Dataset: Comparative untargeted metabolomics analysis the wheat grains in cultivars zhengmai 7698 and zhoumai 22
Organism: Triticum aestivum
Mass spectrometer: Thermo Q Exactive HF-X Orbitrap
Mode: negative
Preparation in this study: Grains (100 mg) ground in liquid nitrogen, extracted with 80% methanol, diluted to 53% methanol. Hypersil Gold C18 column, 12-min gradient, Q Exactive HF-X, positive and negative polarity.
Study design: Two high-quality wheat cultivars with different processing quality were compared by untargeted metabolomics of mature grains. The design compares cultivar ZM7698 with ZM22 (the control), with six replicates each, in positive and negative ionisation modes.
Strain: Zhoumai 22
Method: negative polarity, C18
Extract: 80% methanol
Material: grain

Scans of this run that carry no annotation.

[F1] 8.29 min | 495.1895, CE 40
381.1964; 100,
112.9846; 37,
174.9554; 25,
290.9530; 19,
146.9624; 18,
301.0066; 18,
222.9636; 15,
427.2045; 10,
300.9650; 6,
154.9736; 5

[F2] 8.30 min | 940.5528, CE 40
215.2889; 100,
300.9961; 29,
252.1850; 10,
123.8024; 9,
82.1651; 9,
98.1844; 9,
140.2145; 7

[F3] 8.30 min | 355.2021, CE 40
355.2007; 100,
297.2426; 38,
214.2182; 31,
300.9882; 10,
214.1924; 10,
218.9846; 7,
334.9970; 5,
314.9889; 5,
190.9926; 4,
266.9886; 4

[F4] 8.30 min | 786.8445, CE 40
300.9718; 100,
301.0152; 55,
710.6422; 39,
84.0473; 19,
311.3025; 18,
265.3023; 18,
369.9167; 18,
66.0859; 17

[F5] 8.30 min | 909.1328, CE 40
300.9821; 100,
710.4691; 19,
710.5820; 19,
186.0592; 17,
724.1727; 14,
327.3016; 14,
313.3837; 13,
335.2977; 13,
67.9484; 13

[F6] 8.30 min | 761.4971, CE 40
214.9165; 100,
214.8903; 94,
300.9914; 60,
653.8400; 19,
219.9135; 15,
139.8549; 15,
275.0248; 14,
112.9018; 13,
84.0286; 13,
85.9074; 13

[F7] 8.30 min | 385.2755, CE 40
112.9845; 100,
180.9724; 16,
248.9604; 14,
300.9777; 3

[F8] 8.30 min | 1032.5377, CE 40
301.0108; 100,
300.9709; 80,
816.2961; 48,
710.9471; 45,
711.0732; 43,
112.9858; 43,
174.8659; 40,
221.2612; 37

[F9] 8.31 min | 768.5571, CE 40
281.2486; 100,
279.2330; 84,
300.9812; 17,
78.9581; 17,
711.2945; 7,
168.0443; 6,
768.5598; 4,
523.6425; 4,
278.2260; 3,
189.8329; 3

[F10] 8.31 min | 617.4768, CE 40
297.2435; 100,
617.4779; 53,
300.9738; 7,
317.2155; 5,
319.2297; 4,
279.2367; 4,
301.0155; 4,
574.3176; 2,
613.1259; 2,
331.7052; 2

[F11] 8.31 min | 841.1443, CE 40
300.9964; 100,
216.2349; 64,
216.2560; 58,
216.2141; 29,
625.0964; 19,
311.2267; 19,
590.8148; 16,
109.0945; 16,
122.1467; 16,
62.9897; 14

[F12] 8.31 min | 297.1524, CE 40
279.2331; 100,
155.1073; 43,
251.2375; 28,
295.2312; 22

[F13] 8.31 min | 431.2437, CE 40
110.9747; 100,
399.2191; 69,
112.9845; 52,
158.9782; 48,
300.9976; 46,
363.2154; 42,
431.2492; 37,
226.9692; 29,
98.0006; 26,
295.2323; 26

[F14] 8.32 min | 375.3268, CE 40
375.3272; 100,
333.3168; 6,
102.9558; 4,
81.0334; 2,
219.8302; 1,
331.3371; 1,
112.9858; 1,
238.9345; 1,
122.0375; 1

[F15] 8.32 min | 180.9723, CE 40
112.9845; 100,
101.0231; 3,
71.0127; 3,
89.0234; 3,
59.0127; 2

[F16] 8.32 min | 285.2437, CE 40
285.2435; 100,
148.9569; 7,
264.9949; 4,
216.9887; 4,
239.2420; 3,
120.9624; 3,
244.9875; 3,
178.9944; 2,
216.9459; 2,
78.9583; 1

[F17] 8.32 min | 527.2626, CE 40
467.2053; 100,
399.2182; 69,
301.2173; 58,
527.2613; 47,
300.9916; 46,
459.2807; 25,
99.0082; 19,
98.0002; 18,
421.2009; 15,
84.9900; 12

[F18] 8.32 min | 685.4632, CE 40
297.2428; 100,
300.9866; 84,
365.2303; 73,
216.2376; 66,
216.2581; 57,
216.2187; 30,
617.4807; 22,
279.2365; 21,
362.6751; 16,
216.1323; 14

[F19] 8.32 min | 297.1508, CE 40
279.2328; 100,
216.2365; 86,
155.1068; 46,
251.2384; 39,
295.2332; 29

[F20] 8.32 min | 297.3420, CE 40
279.2333; 100,
155.1074; 46,
295.2273; 43,
251.2378; 33

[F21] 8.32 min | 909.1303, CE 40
300.9817; 100,
810.6939; 24,
246.3102; 23,
699.7736; 23,
246.7215; 22,
297.9949; 22,
710.4734; 21,
301.0414; 20,
214.2667; 18,
195.8348; 17

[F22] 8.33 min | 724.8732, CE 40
301.0030; 100,
686.4801; 26,
717.8311; 25,
423.0921; 25,
97.0329; 22,
136.8772; 22,
110.0382; 21,
92.9780; 20,
82.1049; 20

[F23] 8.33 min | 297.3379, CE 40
279.2336; 100,
155.1071; 42,
295.2322; 36,
251.2419; 34

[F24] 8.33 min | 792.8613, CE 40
300.9972; 100,
709.7010; 40,
62.5040; 29,
73.7760; 13,
118.5045; 13

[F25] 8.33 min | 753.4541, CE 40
217.1393; 100,
300.9959; 26,
297.2469; 26,
365.2376; 25,
413.8893; 14,
384.7997; 14,
73.0067; 13,
56.0462; 12

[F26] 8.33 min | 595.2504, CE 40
300.9697; 100,
301.0131; 97,
152.9975; 82,
78.9586; 72,
527.2733; 47,
467.2081; 38,
399.2235; 35,
210.8843; 24,
375.1664; 24,
241.8999; 23

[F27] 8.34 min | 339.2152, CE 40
271.2279; 100,
339.2162; 51,
59.0127; 25,
297.2487; 12,
225.2253; 11,
183.0139; 7,
301.0038; 7,
278.9912; 6,
298.9967; 6,
290.9897; 5

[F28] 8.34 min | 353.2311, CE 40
285.2433; 100,
148.9566; 28,
163.1123; 18,
96.9592; 15,
177.0913; 14,
216.2517; 14,
216.9463; 12,
216.2307; 12,
300.9854; 10,
120.9624; 9

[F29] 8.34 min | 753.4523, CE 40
300.9902; 100,
710.3124; 25,
297.2466; 24,
365.2370; 16,
206.0435; 14,
132.8822; 12,
141.8357; 12,
243.8466; 12,
90.0792; 11

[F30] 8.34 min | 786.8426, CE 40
300.9728; 100,
301.0143; 90,
711.5726; 44,
337.3900; 41,
293.6964; 40,
586.5823; 39,
147.9369; 36,
135.0462; 33

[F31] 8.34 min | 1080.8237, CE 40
297.2429; 100,
300.9867; 69,
221.7477; 26,
711.9022; 19,
891.4792; 17,
260.8873; 17,
158.0472; 16,
301.0406; 15,
77.0042; 15

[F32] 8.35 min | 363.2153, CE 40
295.2278; 100,
363.2154; 65,
158.9778; 36,
130.9826; 20,
226.9660; 19,
317.2096; 18,
277.2175; 12,
195.1387; 8,
114.9881; 6,
301.0067; 5

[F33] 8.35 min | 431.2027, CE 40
110.9748; 100,
215.0063; 99,
399.2176; 78,
112.9848; 57,
158.9776; 56,
363.2169; 53,
226.9689; 35,
295.2322; 31,
130.9843; 27,
98.0007; 24

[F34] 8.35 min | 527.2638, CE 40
467.2035; 100,
399.2185; 91,
300.9824; 88,
301.2176; 75,
99.0083; 28,
277.2207; 27,
459.2804; 23,
98.0003; 22,
127.0370; 17,
84.9903; 17

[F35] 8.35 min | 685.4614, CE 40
300.9732; 100,
279.2342; 45,
297.2475; 44,
365.2339; 43,
301.0158; 40,
465.4480; 21,
67.0172; 19,
124.1021; 19,
166.9709; 17,
89.8639; 17

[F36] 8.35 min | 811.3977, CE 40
300.9642; 100,
301.0137; 75,
221.7536; 62,
427.8022; 52,
323.0473; 50,
179.2196; 48,
297.2442; 48

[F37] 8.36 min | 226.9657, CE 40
158.9777; 100,
130.9825; 85,
114.9874; 17,
102.9876; 15,
178.9929; 11,
86.9933; 9,
142.9931; 9,
206.9895; 9,
163.0003; 7,
210.9754; 6

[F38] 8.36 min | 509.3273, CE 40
123.0439; 100,
509.3270; 90,
174.9553; 69,
304.9133; 68,
146.9605; 45,
81.0341; 25,
301.0128; 24,
300.9693; 20,
236.9511; 11,
159.1477; 8

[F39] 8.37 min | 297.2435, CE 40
297.2436; 100,
279.2332; 2,
251.2417; 1,
295.2323; 1

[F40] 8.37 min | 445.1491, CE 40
309.1743; 100,
300.9905; 56,
309.2814; 55,
104.9528; 49,
96.9599; 30,
240.9336; 29,
177.0937; 20,
112.9852; 17,
152.9964; 14,
308.9240; 12

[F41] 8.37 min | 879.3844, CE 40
300.9954; 100,
711.8578; 26,
451.7673; 20,
588.8950; 19,
123.8650; 19,
179.8648; 19,
776.3480; 18,
428.7825; 18

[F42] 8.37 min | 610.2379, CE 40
300.9936; 100,
474.2682; 47,
78.9585; 44,
221.7490; 41,
502.4147; 38,
356.8846; 30,
70.1042; 25

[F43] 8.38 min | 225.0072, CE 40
225.0072; 100,
208.9758; 71,
89.0231; 17,
204.9921; 12,
157.0125; 7,
74.9902; 6,
150.9897; 5,
176.9981; 4,
208.9553; 4,
179.0565; 3

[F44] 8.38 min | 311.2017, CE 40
174.9554; 100,
183.0115; 52,
146.9603; 51,
98.9549; 10,
118.9653; 8,
242.9432; 8,
149.0963; 7,
300.9846; 3,
96.9590; 3,
170.0036; 2

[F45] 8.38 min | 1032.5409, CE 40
300.9798; 100,
709.6258; 40,
332.1685; 17,
490.8326; 15,
350.8169; 14

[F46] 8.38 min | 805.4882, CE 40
281.2535; 100,
301.0016; 95,
282.2549; 61,
256.2386; 33,
300.9448; 32,
78.9584; 31,
255.2350; 29,
425.0103; 29,
745.5660; 29,
431.7900; 28

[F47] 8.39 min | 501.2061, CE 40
112.9845; 100,
365.2306; 75,
297.2436; 71,
300.9933; 37,
180.9740; 9,
160.9767; 4,
226.0538; 4,
88.0201; 4,
344.3154; 4,
353.2922; 3

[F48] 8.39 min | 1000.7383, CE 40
279.2334; 100,
216.8385; 79,
1000.7376; 69,
78.9582; 17,
300.9807; 12,
114.1488; 10,
223.8953; 9,
223.9586; 8

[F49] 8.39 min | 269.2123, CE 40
269.2125; 100,
215.9791; 31,
248.9973; 17,
228.9883; 17,
59.0127; 14,
197.1933; 12,
132.9802; 9,
240.9926; 6,
200.9993; 6,
172.8866; 6

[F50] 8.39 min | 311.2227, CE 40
174.9554; 100,
183.0115; 81,
146.9603; 57,
98.9549; 9,
118.9652; 8,
242.9429; 7,
149.0963; 7,
214.2144; 7,
170.0034; 3,
96.9588; 3

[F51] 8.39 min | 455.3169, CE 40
112.9844; 100,
114.9899; 33,
411.3332; 25,
227.2029; 25,
301.0105; 24,
250.9678; 21,
153.0562; 18,
180.9747; 18,
387.2189; 16,
300.9698; 16

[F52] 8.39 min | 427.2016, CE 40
381.1964; 100,
213.9023; 56,
112.9845; 53,
222.9607; 32,
213.8760; 27,
300.9824; 20,
290.9524; 15,
154.9750; 12,
351.1879; 11,
86.9858; 9

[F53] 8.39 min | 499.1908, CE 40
112.9847; 100,
300.9754; 92,
158.9780; 79,
363.2151; 66,
226.9686; 60,
301.0168; 33,
130.9837; 33,
295.2314; 31,
294.9577; 21,
110.9753; 17

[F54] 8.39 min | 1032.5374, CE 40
214.7843; 100,
300.9792; 37,
214.8097; 32,
923.2911; 12,
436.3801; 12,
350.6518; 11,
441.2720; 11,
469.7817; 10,
92.8943; 9

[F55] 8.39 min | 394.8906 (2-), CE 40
190.9283; 100,
146.9380; 89,
102.9489; 51,
214.7912; 48,
221.7244; 22,
300.9990; 20,
221.7473; 19,
214.7521; 18,
258.9189; 17,
174.9585; 13

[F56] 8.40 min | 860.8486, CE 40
215.7464; 100,
301.0045; 22,
367.9677; 10,
80.9384; 9,
80.9326; 9,
119.8525; 9,
313.2227; 8

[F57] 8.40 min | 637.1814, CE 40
213.8110; 100,
301.0068; 20,
300.9658; 12,
112.9853; 11,
189.8851; 6,
213.7899; 6,
159.1737; 6

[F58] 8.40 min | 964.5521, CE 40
214.8728; 100,
300.9898; 28,
579.5964; 9,
174.8504; 8,
433.3592; 8,
299.8311; 8,
145.8382; 8

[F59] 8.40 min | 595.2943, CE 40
595.2885; 100,
152.9949; 68,
78.9579; 59,
527.2869; 57,
300.9917; 23,
277.2185; 15,
221.7494; 14,
223.0040; 10,
241.0145; 10,
171.0065; 9

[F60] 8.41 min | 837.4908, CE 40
214.9721; 100,
300.9872; 32,
279.2362; 31,
214.9972; 13,
162.8432; 8,
68.8850; 7

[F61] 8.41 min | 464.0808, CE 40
464.0818; 100,
449.0581; 64,
406.0457; 30,
434.0427; 29,
363.0257; 26,
301.0103; 25,
300.9704; 15,
378.0506; 13,
239.2044; 12,
413.8544; 10

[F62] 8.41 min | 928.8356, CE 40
301.0066; 100,
221.7454; 53,
300.9407; 41,
298.2514; 33,
300.9603; 30,
255.3047; 27,
67.9301; 27,
120.1265; 27,
241.0899; 26

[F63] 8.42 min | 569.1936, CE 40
112.9846; 100,
365.2307; 39,
300.9802; 35,
297.2432; 31,
180.9752; 18,
280.0426; 7,
58.9497; 7,
102.1030; 7,
71.9759; 6

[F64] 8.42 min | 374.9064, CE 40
102.9557; 100,
333.3163; 56,
300.9961; 30,
112.9846; 24,
122.0364; 18,
81.0338; 18,
238.9315; 18,
170.9455; 12,
331.3391; 6,
355.0024; 5

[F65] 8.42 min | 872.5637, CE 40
300.9879; 100,
112.9852; 21,
387.9554; 15,
470.8103; 15

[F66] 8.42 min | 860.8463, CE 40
301.0061; 100,
221.7494; 54,
300.9529; 43,
354.1218; 29,
236.0162; 26,
127.8636; 26

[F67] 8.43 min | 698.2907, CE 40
215.8775; 100,
301.0009; 25,
112.9852; 20,
592.5620; 13

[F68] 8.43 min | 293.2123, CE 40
96.9590; 100,
293.2159; 75,
89.0232; 64,
214.2229; 37,
157.0108; 34,
214.2498; 33,
272.9991; 16,
252.9932; 15,
290.8514; 5,
71.0491; 5

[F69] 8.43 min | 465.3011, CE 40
214.1213; 100,
421.4122; 59,
300.9963; 55,
214.0847; 32,
214.1614; 28,
435.0447; 25,
247.7438; 20,
192.9296; 19,
445.0012; 18,
302.0008; 17

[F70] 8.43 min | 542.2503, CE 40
474.2629; 100,
277.2176; 56,
78.9579; 36,
152.9948; 10,
171.0055; 8,
196.0378; 7,
301.0106; 5,
300.9686; 4,
140.0122; 3,
542.2534; 3

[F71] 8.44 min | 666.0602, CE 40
666.0604; 100,
300.9783; 35,
81.9783; 15,
62.0439; 13

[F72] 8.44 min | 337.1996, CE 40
269.2126; 100,
337.2003; 55,
59.0127; 29,
197.1904; 20,
216.0593; 14,
57.0338; 5,
71.0132; 5,
300.9977; 4,
132.9792; 3,
316.9992; 3

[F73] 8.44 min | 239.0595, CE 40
223.0282; 100,
102.9557; 34,
91.0211; 7,
74.9896; 6,
149.0106; 3,
222.9930; 3,
112.9858; 3,
218.9902; 2

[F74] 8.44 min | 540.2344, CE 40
152.9951; 100,
540.2348; 86,
78.9579; 59,
300.9818; 18,
262.0136; 9,
453.2066; 7,
174.9791; 6,
301.0228; 6,
96.9697; 5,
192.9905; 5

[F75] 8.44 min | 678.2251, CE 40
300.9990; 100,
474.2642; 82,
489.9119; 43,
152.0588; 41,
671.0683; 38,
132.1499; 38

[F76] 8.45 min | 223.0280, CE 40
223.0280; 100,
74.9896; 8,
149.0087; 8,
206.9968; 4,
93.0002; 2,
182.9867; 1,
202.9936; 1,
116.9957; 1,
154.9944; 1

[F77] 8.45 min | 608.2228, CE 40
152.9952; 100,
540.2352; 86,
78.9579; 65,
300.9803; 45,
479.1171; 17,
358.8851; 14

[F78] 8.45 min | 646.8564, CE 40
300.9966; 100,
326.9698; 29,
257.7312; 27,
268.3307; 26

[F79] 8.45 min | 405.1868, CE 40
337.1995; 100,
301.0070; 88,
269.2159; 74,
112.9854; 37,
300.9656; 32,
152.9961; 31,
240.9911; 26,
200.9693; 26,
132.9791; 22,
59.0129; 21

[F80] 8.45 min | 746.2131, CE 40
279.2333; 100,
255.2330; 52,
152.9951; 21,
78.9578; 21,
281.2483; 20,
280.2357; 16,
282.2529; 16,
256.2364; 14,
171.0078; 6,
221.7440; 5

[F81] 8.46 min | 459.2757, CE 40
399.2185; 100,
301.0075; 47,
98.0004; 29,
99.0085; 25,
299.2022; 14,
231.2423; 13,
168.8064; 12

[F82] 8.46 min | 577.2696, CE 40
577.2689; 100,
174.9554; 42,
80.9640; 34,
304.9136; 33,
300.9811; 21,
146.9601; 21,
94.9804; 11,
79.9565; 9,
225.0081; 9,
164.9860; 8

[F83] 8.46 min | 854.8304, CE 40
300.9876; 100,
710.8500; 32,
312.0346; 14,
505.4755; 13,
368.7962; 13,
104.1038; 12,
580.3011; 11

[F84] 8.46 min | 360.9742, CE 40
157.0113; 100,
89.0232; 85,
293.2174; 51,
300.9917; 41,
215.2182; 37,
215.1802; 30,
293.1809; 28,
221.7479; 19,
320.9980; 15,
341.0010; 14

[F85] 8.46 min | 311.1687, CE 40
311.1689; 100,
183.0115; 38,
174.9555; 30,
146.9603; 15,
118.9652; 2,
216.0167; 2,
242.9435; 2,
170.0037; 1,
149.0965; 1

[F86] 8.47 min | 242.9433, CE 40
174.9554; 100,
146.9603; 73,
118.9652; 15,
160.9762; 3

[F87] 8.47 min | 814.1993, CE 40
214.7601; 100,
300.9879; 74,
299.8338; 23,
159.1777; 22,
280.2416; 21,
120.1621; 20,
78.9580; 20

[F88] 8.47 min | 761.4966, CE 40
301.0042; 100,
711.9697; 37,
300.9623; 26,
504.1313; 13,
111.1086; 12,
85.9133; 11

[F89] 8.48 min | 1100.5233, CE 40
301.0028; 100,
710.5207; 24,
980.2963; 18,
935.2122; 18,
83.0581; 17,
102.0830; 15,
310.7243; 14

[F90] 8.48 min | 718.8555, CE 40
216.1064; 100,
216.0794; 74,
300.9946; 57,
53.9274; 16,
68.0665; 16,
122.1643; 15

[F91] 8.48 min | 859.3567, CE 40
300.9833; 100,
78.9587; 33,
577.7534; 33,
128.9621; 29,
301.0162; 28

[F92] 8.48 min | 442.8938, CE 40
102.9558; 100,
398.3136; 60,
238.9317; 49,
372.3002; 40,
400.2946; 39,
149.0600; 37,
112.9858; 23,
301.0097; 16,
170.9445; 14,
306.9221; 11

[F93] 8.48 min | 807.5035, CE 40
300.9842; 100,
710.0140; 24,
710.1353; 24,
163.0484; 13,
173.8963; 11,
108.9555; 11

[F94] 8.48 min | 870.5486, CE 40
215.1030; 100,
300.9866; 27,
736.5647; 10,
692.8550; 9,
342.6762; 8,
128.8931; 7

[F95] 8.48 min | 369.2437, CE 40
369.2435; 100,
163.1123; 83,
164.9266; 69,
174.9551; 33,
215.0853; 26,
193.1257; 25,
311.1740; 24,
232.9181; 21,
300.9939; 16,
146.9619; 15

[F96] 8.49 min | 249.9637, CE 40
112.9845; 100,
113.9880; 97,
181.9775; 6,
86.0323; 4,
51.0171; 4,
54.9018; 3,
62.0196; 3

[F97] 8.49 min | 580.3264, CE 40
300.9902; 100,
295.2273; 69,
520.3132; 33,
465.3168; 15,
102.9567; 14,
56.0218; 14,
164.1632; 13,
364.3475; 13,
70.9384; 13

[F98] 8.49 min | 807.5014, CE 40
300.9850; 100,
221.7411; 59,
691.3149; 35,
243.1341; 32,
221.7630; 31,
174.1914; 29,
60.9310; 27,
177.0215; 26,
225.7718; 26,
241.8916; 26

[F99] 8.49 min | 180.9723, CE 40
112.9845; 100,
101.0233; 3,
89.0233; 2,
59.0127; 2,
71.0126; 2

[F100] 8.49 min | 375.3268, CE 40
375.3274; 100,
102.9557; 13,
333.3173; 6,
112.9845; 3,
238.9314; 3,
170.9440; 2,
300.9996; 2,
81.0341; 2,
331.3393; 1,
359.0166; 1
